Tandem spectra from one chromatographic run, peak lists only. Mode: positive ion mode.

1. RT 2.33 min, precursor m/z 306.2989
71.088 | 0.04; 89.061 | 0.30; 107.071 | 0.86; 113.059 | 0.05;
219.173 | 0.04; 289.168 | 0.05; 289.274 | 0.74; 306.299 | 1.00

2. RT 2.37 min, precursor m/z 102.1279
58.068 | 0.10; 60.048 | 1.00; 60.084 | 0.13; 74.099 | 0.09;
102.129 | 0.95

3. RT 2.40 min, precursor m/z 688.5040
171.101 | 0.04; 227.126 | 0.16; 397.220 | 0.33; 415.233 | 0.25;
483.366 | 0.34; 503.303 | 0.04; 505.351 | 0.03; 547.343 | 0.02;
587.485 | 0.04; 628.448 | 0.03; 628.465 | 0.02; 629.320 | 0.04;
653.458 | 0.50; 671.468 | 0.16; 688.499 | 1.00

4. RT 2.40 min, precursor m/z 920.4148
521.137 | 0.06; 594.165 | 0.11; 638.156 | 0.81; 656.167 | 0.07;
920.413 | 1.00

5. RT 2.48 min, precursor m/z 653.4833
59.066 | 0.10; 371.225 | 1.00; 546.351 | 0.06; 563.328 | 0.04;
581.237 | 0.06; 593.458 | 0.06; 616.175 | 0.04; 636.284 | 0.11;
637.302 | 0.27; 638.324 | 0.06; 653.480 | 0.84

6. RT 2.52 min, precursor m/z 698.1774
521.138 | 0.10; 526.182 | 0.04; 581.241 | 0.07; 582.245 | 0.19;
594.168 | 0.18; 637.305 | 0.07; 638.156 | 1.00; 638.307 | 0.70;
656.171 | 0.08; 698.180 | 0.46

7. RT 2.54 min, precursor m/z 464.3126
74.101 | 0.08; 165.085 | 0.07; 171.136 | 0.13; 292.297 | 0.06;
310.316 | 0.05; 401.343 | 0.12; 404.220 | 0.26; 428.344 | 0.04;
428.357 | 0.07; 428.366 | 0.22; 429.309 | 0.05; 429.336 | 0.10;
431.099 | 0.04; 446.296 | 0.07; 446.381 | 0.10; 447.124 | 0.06;
447.337 | 0.04; 464.309 | 1.00

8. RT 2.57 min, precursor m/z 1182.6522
545.413 | 0.29; 546.302 | 0.04; 546.349 | 1.00; 546.420 | 0.27;
616.166 | 0.05; 617.179 | 0.04; 659.297 | 0.11; 660.292 | 0.05;
1151.469 | 0.05

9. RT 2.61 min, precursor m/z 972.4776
581.243 | 0.16; 637.305 | 1.00; 638.309 | 0.14; 654.331 | 0.31;
655.335 | 0.04; 972.479 | 0.20

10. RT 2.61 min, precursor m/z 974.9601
581.243 | 0.15; 637.305 | 1.00; 638.307 | 0.19; 639.313 | 0.06;
654.329 | 0.21; 659.288 | 0.72; 660.290 | 0.08; 974.957 | 0.60

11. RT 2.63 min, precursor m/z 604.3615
74.098 | 0.18; 119.086 | 0.03; 133.062 | 0.04; 263.128 | 0.01;
307.122 | 0.01; 397.203 | 0.02; 487.279 | 0.02; 531.274 | 0.19;
542.254 | 0.01; 543.191 | 0.03; 544.363 | 0.05; 546.351 | 0.07;
587.236 | 0.01; 587.344 | 0.01; 604.361 | 1.00

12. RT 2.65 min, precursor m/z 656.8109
525.182 | 0.08; 526.183 | 0.05; 527.185 | 0.08; 581.242 | 0.37;
582.244 | 0.10; 583.247 | 0.36; 584.250 | 0.16; 616.175 | 0.13;
637.304 | 0.99; 638.308 | 0.11; 639.310 | 1.00; 640.312 | 0.62;
654.329 | 0.12; 656.808 | 0.28

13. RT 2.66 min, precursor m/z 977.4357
659.283 | 1.00; 660.288 | 0.09; 977.433 | 0.67

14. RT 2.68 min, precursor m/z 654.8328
525.179 | 0.08; 526.182 | 0.06; 581.243 | 0.28; 582.245 | 0.30;
637.305 | 0.58; 638.308 | 1.00

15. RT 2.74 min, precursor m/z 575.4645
88.114 | 0.01; 321.030 | 0.01; 377.092 | 0.03; 423.324 | 0.01;
433.153 | 0.06; 433.329 | 0.02; 443.362 | 0.02; 457.369 | 0.01;
461.368 | 0.03; 515.306 | 0.01; 515.343 | 0.03; 521.428 | 0.02;
531.257 | 0.03; 531.285 | 0.02; 539.440 | 0.03; 543.404 | 0.07;
557.458 | 0.16; 575.462 | 1.00

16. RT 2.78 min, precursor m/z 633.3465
102.128 | 0.06; 498.150 | 0.11; 556.154 | 0.04; 557.162 | 0.05;
571.177 | 0.18; 615.173 | 0.07; 616.171 | 1.00

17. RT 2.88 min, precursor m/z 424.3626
88.113 | 0.04; 89.062 | 0.10; 133.085 | 0.14; 239.149 | 0.97;
297.255 | 0.04; 323.214 | 0.13; 325.290 | 0.07; 389.349 | 0.04;
407.336 | 0.40; 424.359 | 1.00

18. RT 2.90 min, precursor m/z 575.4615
213.163 | 0.01; 223.053 | 0.02; 271.209 | 0.01; 279.114 | 0.02;
321.026 | 0.02; 335.176 | 0.06; 377.094 | 0.05; 433.154 | 0.26;
515.187 | 0.01; 515.351 | 0.01; 531.263 | 0.03; 539.439 | 0.02;
543.400 | 0.02; 557.460 | 0.12; 575.463 | 1.00

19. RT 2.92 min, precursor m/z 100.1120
54.892 | 0.05; 55.058 | 1.00; 83.088 | 0.79; 100.114 | 0.98

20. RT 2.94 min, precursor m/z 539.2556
104.104 | 0.04; 107.047 | 0.04; 129.059 | 0.07; 159.080 | 0.24;
175.013 | 0.06; 184.073 | 0.49; 185.077 | 0.11; 231.078 | 0.06;
253.130 | 0.05; 392.354 | 0.04; 479.227 | 0.06; 483.173 | 0.05;
483.189 | 0.08; 486.408 | 0.09; 504.413 | 0.34; 521.372 | 0.33;
522.424 | 0.77; 539.253 | 1.00

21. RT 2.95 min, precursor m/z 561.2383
104.106 | 0.01; 113.098 | 0.01; 356.326 | 0.02; 501.095 | 0.05;
501.306 | 0.03; 501.331 | 0.01; 502.299 | 0.09; 543.466 | 0.01;
561.237 | 1.00

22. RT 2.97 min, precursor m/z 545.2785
183.041 | 0.14; 229.002 | 0.34; 379.109 | 0.13; 435.170 | 1.00;
545.280 | 0.37

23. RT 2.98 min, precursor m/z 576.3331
119.086 | 0.30; 133.065 | 0.09; 263.128 | 0.13; 397.203 | 0.14;
411.176 | 0.05; 531.272 | 1.00; 576.332 | 0.73

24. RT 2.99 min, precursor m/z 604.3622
74.098 | 0.14; 119.087 | 0.07; 397.200 | 0.03; 435.168 | 0.03;
435.186 | 0.02; 436.167 | 0.02; 475.201 | 0.02; 531.253 | 0.07;
531.278 | 0.12; 544.370 | 0.02; 563.225 | 0.02; 587.325 | 0.24;
604.362 | 1.00

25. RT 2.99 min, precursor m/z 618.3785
88.077 | 0.02; 88.114 | 0.29; 119.086 | 0.02; 397.215 | 0.02;
435.168 | 0.05; 500.153 | 0.04; 531.273 | 0.12; 545.164 | 0.02;
545.279 | 0.01; 558.167 | 0.03; 559.167 | 0.09; 618.375 | 1.00

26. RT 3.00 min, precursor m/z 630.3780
100.113 | 0.14; 119.085 | 0.09; 263.126 | 0.03; 397.199 | 0.06;
411.184 | 0.03; 531.271 | 0.50; 630.376 | 1.00

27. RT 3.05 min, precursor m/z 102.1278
58.069 | 0.08; 60.048 | 0.59; 60.084 | 0.15; 72.085 | 0.02;
74.099 | 0.07; 102.129 | 1.00

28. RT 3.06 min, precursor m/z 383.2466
323.225 | 1.00; 383.248 | 0.16

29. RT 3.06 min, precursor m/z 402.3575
114.092 | 0.01; 156.137 | 0.02; 174.149 | 0.09; 239.243 | 0.02;
267.267 | 0.02; 269.247 | 0.16; 283.261 | 0.02; 324.227 | 0.07;
353.332 | 0.03; 361.264 | 0.01; 367.279 | 0.02; 367.312 | 0.02;
384.248 | 0.02; 384.346 | 0.02; 385.213 | 0.02; 385.290 | 0.02;
385.322 | 0.05; 402.354 | 1.00

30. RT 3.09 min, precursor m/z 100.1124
53.040 | 0.05; 55.058 | 1.00; 83.088 | 0.76; 100.114 | 0.79

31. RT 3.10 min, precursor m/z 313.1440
91.055 | 0.60; 149.023 | 1.00; 205.086 | 0.26; 212.128 | 0.06;
239.071 | 0.08; 253.115 | 0.08; 313.143 | 0.81

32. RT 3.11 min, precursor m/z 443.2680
309.210 | 0.24; 323.225 | 1.00; 383.246 | 0.30; 443.267 | 0.31

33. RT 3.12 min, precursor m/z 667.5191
309.210 | 0.21; 323.226 | 0.50; 383.245 | 0.07; 607.494 | 0.47;
667.516 | 1.00

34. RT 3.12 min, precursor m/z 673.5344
329.242 | 1.00; 367.282 | 0.17; 389.261 | 0.06; 613.501 | 0.05;
673.533 | 0.52

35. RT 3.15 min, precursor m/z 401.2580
186.999 | 0.04; 312.298 | 0.21; 323.227 | 1.00; 324.225 | 0.21;
341.088 | 0.26; 343.185 | 0.05; 343.215 | 0.16; 360.158 | 0.11;
366.345 | 0.06; 383.242 | 0.30; 383.264 | 0.06; 383.325 | 0.12;
401.257 | 0.61

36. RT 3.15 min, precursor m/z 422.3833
133.085 | 0.06; 195.121 | 0.14; 323.220 | 0.06; 327.033 | 0.05;
340.212 | 0.05; 381.185 | 0.06; 387.347 | 0.04; 405.358 | 1.00;
422.382 | 0.37

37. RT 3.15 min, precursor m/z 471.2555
127.012 | 0.01; 138.134 | 0.01; 310.250 | 0.02; 323.228 | 0.02;
327.288 | 0.04; 328.294 | 0.24; 329.248 | 0.05; 370.123 | 0.02;
370.144 | 0.01; 411.319 | 0.03; 436.287 | 0.16; 436.311 | 0.02;
436.393 | 0.03; 454.229 | 0.02; 454.292 | 0.07; 454.319 | 0.02;
471.255 | 1.00

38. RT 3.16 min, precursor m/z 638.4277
59.063 | 0.11; 294.204 | 0.01; 377.083 | 0.01; 453.106 | 0.01;
597.343 | 0.01; 621.309 | 0.13; 638.426 | 1.00

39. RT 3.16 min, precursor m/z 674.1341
329.241 | 0.45; 330.246 | 0.33; 368.279 | 0.07; 549.020 | 0.04;
612.214 | 0.04; 614.181 | 1.00; 614.498 | 0.08; 616.173 | 0.18;
638.159 | 0.18; 674.137 | 0.32

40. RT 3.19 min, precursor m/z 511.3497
59.064 | 0.08; 105.114 | 0.01; 184.077 | 0.12; 368.282 | 0.07;
451.254 | 0.02; 451.285 | 0.02; 476.383 | 0.05; 493.418 | 0.03;
511.356 | 1.00

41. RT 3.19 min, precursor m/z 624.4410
165.090 | 0.43; 341.119 | 0.05; 429.338 | 0.15; 431.391 | 1.00;
607.401 | 0.18

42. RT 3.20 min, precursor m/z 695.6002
350.303 | 0.11; 351.308 | 1.00; 580.539 | 0.04; 695.600 | 0.30

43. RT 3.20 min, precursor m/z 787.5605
309.209 | 0.15; 383.247 | 0.06; 401.256 | 0.04; 443.263 | 0.77;
443.309 | 0.10; 635.483 | 0.04; 653.501 | 0.06; 667.518 | 0.08;
727.540 | 0.31; 787.557 | 1.00

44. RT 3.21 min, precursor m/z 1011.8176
309.210 | 0.05; 667.516 | 0.93; 727.538 | 0.13; 1011.807 | 1.00

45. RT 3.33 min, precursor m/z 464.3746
74.099 | 0.37; 88.111 | 0.02; 171.140 | 0.07; 207.026 | 0.02;
223.061 | 0.03; 341.009 | 0.08; 377.291 | 0.02; 423.265 | 0.03;
429.087 | 0.07; 429.373 | 0.03; 446.365 | 0.07; 446.383 | 0.06;
447.107 | 0.03; 464.375 | 1.00

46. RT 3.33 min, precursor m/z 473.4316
59.062 | 0.32; 88.076 | 0.26; 88.113 | 0.73; 102.131 | 0.10;
353.232 | 0.04; 413.250 | 0.28; 413.264 | 0.40; 414.282 | 0.22;
420.355 | 0.05; 455.335 | 0.10; 473.432 | 1.00

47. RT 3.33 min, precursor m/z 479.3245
59.062 | 0.10; 88.113 | 1.00; 89.116 | 0.25; 443.388 | 0.07;
461.375 | 0.11; 479.323 | 0.70

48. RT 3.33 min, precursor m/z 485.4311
83.085 | 0.15; 100.110 | 0.30; 205.082 | 0.03; 321.213 | 0.04;
323.214 | 0.25; 323.225 | 0.08; 324.245 | 0.04; 384.256 | 0.32;
425.244 | 0.10; 443.263 | 0.07; 444.255 | 0.73; 450.403 | 0.10;
468.243 | 0.20; 485.426 | 1.00

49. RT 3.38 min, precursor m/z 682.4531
59.063 | 0.06; 119.084 | 0.05; 133.065 | 0.05; 307.120 | 0.05;
353.186 | 0.04; 397.198 | 0.04; 411.175 | 0.06; 413.194 | 0.03;
531.262 | 0.09; 531.294 | 0.03; 581.273 | 0.12; 608.228 | 0.03;
609.273 | 0.08; 622.185 | 0.08; 637.333 | 0.74; 665.337 | 0.14;
665.369 | 0.08; 682.445 | 1.00

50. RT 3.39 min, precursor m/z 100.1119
55.058 | 1.00; 59.066 | 0.04; 83.087 | 0.79; 100.114 | 0.78

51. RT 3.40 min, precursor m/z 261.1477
88.114 | 0.06; 89.059 | 0.06; 98.976 | 1.00; 99.977 | 0.07;
140.005 | 0.16; 140.998 | 0.30; 159.999 | 0.17; 160.029 | 0.09;
178.065 | 0.09; 200.065 | 0.06; 201.018 | 0.19; 201.061 | 0.10;
244.119 | 0.18; 244.161 | 0.14

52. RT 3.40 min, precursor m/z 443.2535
88.113 | 0.06; 275.105 | 0.02; 309.208 | 0.02; 323.228 | 0.18;
323.275 | 0.02; 339.001 | 0.02; 339.020 | 0.02; 383.253 | 0.09;
383.336 | 0.02; 384.860 | 0.03; 443.254 | 1.00

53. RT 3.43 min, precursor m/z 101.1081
55.056 | 0.12; 56.062 | 0.11; 59.063 | 0.44; 60.049 | 0.09;
83.085 | 0.03; 84.089 | 0.17; 101.110 | 1.00

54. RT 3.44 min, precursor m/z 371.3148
59.064 | 0.44; 88.078 | 0.14; 88.112 | 0.82; 100.117 | 0.20;
101.059 | 0.11; 129.057 | 0.09; 259.192 | 0.08; 270.147 | 0.30;
311.201 | 0.05; 353.257 | 0.10; 354.273 | 0.20; 354.301 | 0.05;
354.342 | 0.76; 371.313 | 1.00

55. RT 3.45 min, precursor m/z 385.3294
59.061 | 0.03; 88.117 | 0.05; 100.110 | 0.03; 102.126 | 0.07;
150.102 | 0.03; 324.322 | 0.62; 324.351 | 0.03; 344.200 | 0.06;
368.354 | 0.14; 368.385 | 0.07; 385.334 | 1.00

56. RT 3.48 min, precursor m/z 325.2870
59.065 | 0.02; 88.114 | 0.11; 127.083 | 0.02; 149.134 | 0.03;
180.175 | 0.10; 208.169 | 0.27; 223.112 | 0.04; 224.171 | 0.02;
226.187 | 0.09; 238.158 | 0.06; 242.157 | 0.02; 266.187 | 0.02;
283.258 | 0.04; 284.296 | 0.13; 307.237 | 0.03; 307.303 | 0.02;
308.258 | 0.22; 325.285 | 1.00

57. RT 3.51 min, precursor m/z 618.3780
88.113 | 0.24; 531.260 | 0.05; 531.293 | 0.02; 545.162 | 0.03;
557.160 | 0.04; 558.141 | 0.02; 558.170 | 0.03; 559.168 | 0.31;
573.336 | 0.02; 618.379 | 1.00

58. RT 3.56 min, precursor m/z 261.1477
98.977 | 1.00; 99.982 | 0.34; 140.003 | 0.44; 141.005 | 0.08;
156.099 | 0.05; 158.996 | 0.28; 159.033 | 0.08; 160.002 | 0.29;
160.034 | 0.07; 174.112 | 0.05; 178.095 | 0.07; 200.969 | 0.06;
201.032 | 0.19; 219.102 | 0.08; 220.052 | 0.23; 243.151 | 0.06;
244.124 | 0.06; 244.156 | 0.24

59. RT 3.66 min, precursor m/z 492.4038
101.109 | 0.06; 102.128 | 1.00; 251.046 | 0.04; 307.113 | 0.08;
363.172 | 0.24; 419.235 | 0.25; 433.266 | 0.09; 475.299 | 0.51;
492.399 | 0.78

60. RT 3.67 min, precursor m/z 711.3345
59.064 | 0.07; 413.259 | 0.03; 413.270 | 0.02; 414.272 | 0.04;
542.132 | 0.01; 556.136 | 0.01; 571.187 | 0.03; 571.210 | 0.03;
589.239 | 0.02; 604.263 | 0.01; 615.144 | 0.01; 615.171 | 0.07;
616.194 | 0.01; 649.215 | 0.03; 651.133 | 0.09; 651.164 | 0.03;
651.346 | 0.02; 711.331 | 1.00

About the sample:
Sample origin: Homo sapiens
This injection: method: positive mode; clinical group: Sudden Infant Death Syndrome; material: postmortem serum
Data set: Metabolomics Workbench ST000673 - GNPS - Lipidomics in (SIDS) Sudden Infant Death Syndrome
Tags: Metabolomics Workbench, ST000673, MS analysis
